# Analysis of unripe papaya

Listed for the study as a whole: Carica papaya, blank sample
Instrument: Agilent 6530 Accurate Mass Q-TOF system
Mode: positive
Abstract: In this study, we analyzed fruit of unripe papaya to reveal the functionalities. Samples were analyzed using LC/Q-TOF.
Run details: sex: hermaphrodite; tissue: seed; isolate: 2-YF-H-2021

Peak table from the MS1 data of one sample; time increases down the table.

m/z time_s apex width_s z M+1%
314.105 120 1.6e3 3 - -
577.109 120 1.6e3 3 - -
294.111 120 1.4e3 2 - -
478.167 120 2.2e3 4 - -
606.187 120 1.9e3 7 2 43
235.094 120 1.9e3 7 - -
241.073 120 1.3e3 3 - -
714.190 120 1.2e3 4 - -
543.130 121 3.0e3 4 - -
236.110 121 2.8e3 6 - -
652.225 121 2.1e3 3 1 36
545.140 121 1.8e3 1 - -
523.200 121 1.6e3 5 1 42
601.202 121 1.4e3 6 - -
289.557 121 1.4e3 8 - -
229.074 121 1.3e3 5 - -
385.089 121 2.5e3 7 - -
253.067 121 1.7e3 4 - -
218.063 121 1.6e3 6 - -
218.100 121 1.6e3 3 - -
438.167 121 1.6e3 6 - -
777.245 121 1.2e3 2 - -
144.063 121 3.2e3 3 - -
168.062 121 2.4e3 7 - -
308.104 121 2.0e3 4 - -
61.039 121 1.7e3 6 - -
254.065 121 1.6e3 5 - -
114.053 121 1.2e3 10 - -
181.085 121 3.5e3 7 - -
713.195 121 3.2e3 5 2 51
146.057 121 2.7e3 3 - -
109.027 121 2.6e3 6 - -
186.073 121 2.6e3 7 - -
143.019 121 2.4e3 5 - -
883.249 121 2.4e3 4 2 63
293.091 121 1.3e3 2 - -
345.125 121 1.3e3 4 - -
203.047 122 3.4e3 8 - -
371.095 122 3.3e3 6 2 40
144.064 122 3.1e3 8 - -
280.089 122 2.9e3 2 - -
875.263 122 2.7e3 4 2 87
187.105 122 2.4e3 5 - -
370.581 122 2.0e3 6 - -
193.053 122 1.9e3 6 - -
247.079 122 1.7e3 5 - -
55.018 122 1.4e3 4 - -
234.990 122 1.2e3 1 - -
519.173 122 3.2e3 4 1 23
220.108 122 2.6e3 2 - -
280.095 122 2.5e3 4 - -
396.031 122 1.9e3 7 - -
241.069 122 1.8e3 3 - -
344.123 122 3.6e3 6 - -
128.042 122 3.1e3 7 - -
176.008 122 2.4e3 5 - -
155.018 122 2.3e3 9 - -
263.061 122 1.8e3 2 - -
193.056 122 1.5e3 2 - -
245.048 122 1.5e3 5 - -
379.094 122 1.4e3 4 - -
784.239 122 1.3e3 5 - -
576.095 122 1.2e3 5 - -
261.037 122 3.5e3 3 - -
542.140 122 3.5e3 5 - -
806.178 122 3.3e3 7 - -
414.045 122 2.2e3 6 - -
366.112 122 1.5e3 2 - -
211.061 123 1.3e3 2 - -
364.110 123 1.2e3 4 - -
220.114 123 2.5e3 2 - -
192.555 123 2.2e3 9 - -
545.146 123 1.7e3 4 - -
573.103 123 1.6e3 5 - -
294.000 123 1.4e3 5 - -
837.127 123 3.2e3 7 1 33
73.028 123 1.6e3 6 - -
410.046 123 1.3e3 4 - -
415.049 124 2.0e3 5 - -
495.015 124 1.7e3 7 - -
531.134 124 1.5e3 6 - -
203.094 124 1.4e3 3 - -
363.610 124 1.3e3 3 - -
392.038 124 1.4e3 5 - -
234.987 124 1.4e3 2 - -
573.109 124 1.6e3 2 - -
216.978 124 1.2e3 9 - -
249.044 124 2.8e3 2 - -
280.097 124 2.1e3 2 - -
624.224 124 1.4e3 6 - -
245.049 124 1.3e3 2 - -
191.038 125 3.4e3 9 - -
146.115 125 3.1e3 5 - -
184.061 125 2.6e3 4 - -
143.022 125 2.3e3 2 - -
71.068 125 2.3e3 5 - -
577.103 125 1.9e3 6 - -
199.026 125 1.2e3 2 - -
158.081 125 1.9e3 2 - -
397.040 125 1.8e3 5 - -
501.124 125 1.6e3 6 - -
115.084 125 1.4e3 7 - -
191.100 125 1.4e3 1 - -
186.967 125 1.3e3 6 - -
555.163 125 1.2e3 3 - -
348.068 125 3.3e3 6 - -
183.549 125 3.2e3 7 - -
607.205 125 1.7e3 7 - -
571.137 125 1.7e3 5 - -
412.096 125 1.6e3 6 - -
501.129 125 1.4e3 3 - -
251.054 125 1.3e3 5 - -
270.099 125 1.3e3 2 - -
279.121 126 3.5e3 7 - -
213.061 126 2.7e3 6 - -
263.067 126 2.1e3 2 - -
157.094 126 2.1e3 5 - -
168.056 126 1.4e3 3 - -
540.186 126 1.3e3 3 - -
492.185 126 1.2e3 5 - -
271.084 126 1.2e3 8 - -
113.076 126 1.6e3 4 - -
190.140 126 1.5e3 4 - -
573.118 126 1.3e3 3 - -
427.084 126 1.2e3 5 - -
411.097 126 3.5e3 4 - -
649.255 126 2.1e3 3 - -
182.097 126 1.9e3 5 - -
114.089 126 1.7e3 6 - -
303.068 126 1.6e3 3 - -
280.992 126 1.4e3 5 - -
649.259 127 1.6e3 5 - -
253.115 127 1.6e3 6 - -
190.137 127 1.4e3 2 - -
237.061 127 1.3e3 2 - -
186.969 127 1.3e3 4 - -
425.169 127 3.1e3 8 - -
161.036 127 3.1e3 4 - -
487.196 127 1.8e3 5 - -
280.994 127 1.4e3 4 - -
286.074 127 1.3e3 2 - -
621.214 127 1.3e3 5 - -
413.100 127 1.3e3 4 - -
206.097 127 1.2e3 1 - -
251.061 127 1.2e3 4 - -
116.033 128 2.3e3 5 - -
215.048 128 1.7e3 5 - -
228.101 128 1.5e3 1 - -
599.269 128 1.7e3 6 1 33
506.166 129 3.3e3 6 - -
219.094 129 1.8e3 9 - -
558.196 129 1.5e3 7 - -
151.948 129 1.2e3 5 - -
207.053 129 3.3e3 4 - -
142.045 129 1.7e3 4 - -
168.052 129 1.6e3 2 - -
208.054 129 1.2e3 2 - -
259.085 129 2.4e3 2 - -
205.042 129 1.6e3 4 - -
249.100 129 1.5e3 2 - -
135.078 129 1.5e3 2 - -
288.083 129 1.3e3 2 - -
157.014 129 1.3e3 2 - -
301.015 129 1.4e3 4 - -
232.119 130 2.0e3 3 - -
248.112 130 2.0e3 4 - -
182.982 130 1.3e3 6 - -
151.073 130 1.2e3 4 - -
228.105 130 1.6e3 3 - -
184.061 130 1.4e3 1 - -
269.111 130 3.1e3 5 - -
203.106 130 1.6e3 3 - -
301.011 130 1.4e3 2 - -
124.036 131 3.5e3 5 - -
310.126 131 2.8e3 7 - -
358.132 131 2.2e3 7 - -
243.087 131 1.6e3 4 - -
413.105 131 1.5e3 5 - -
129.096 131 1.5e3 2 - -
391.073 131 1.2e3 5 - -
238.036 131 3.2e3 7 - -
394.176 131 2.3e3 5 - -
233.048 131 1.6e3 1 - -
279.060 131 1.3e3 3 - -
463.058 131 1.2e3 5 - -
111.008 131 1.2e3 13 - -
297.133 132 3.6e3 9 - -
128.068 132 2.8e3 4 - -
247.038 132 1.8e3 4 - -
274.183 132 1.7e3 4 - -
411.092 132 1.5e3 6 - -
183.052 132 2.9e3 4 - -
288.199 132 2.3e3 4 1 24
307.142 132 2.3e3 2 - -
265.021 132 1.8e3 3 - -
391.067 132 1.5e3 5 - -
302.086 132 1.2e3 2 - -
164.071 132 1.5e3 5 - -
125.069 132 1.4e3 4 - -
215.044 132 1.3e3 3 - -
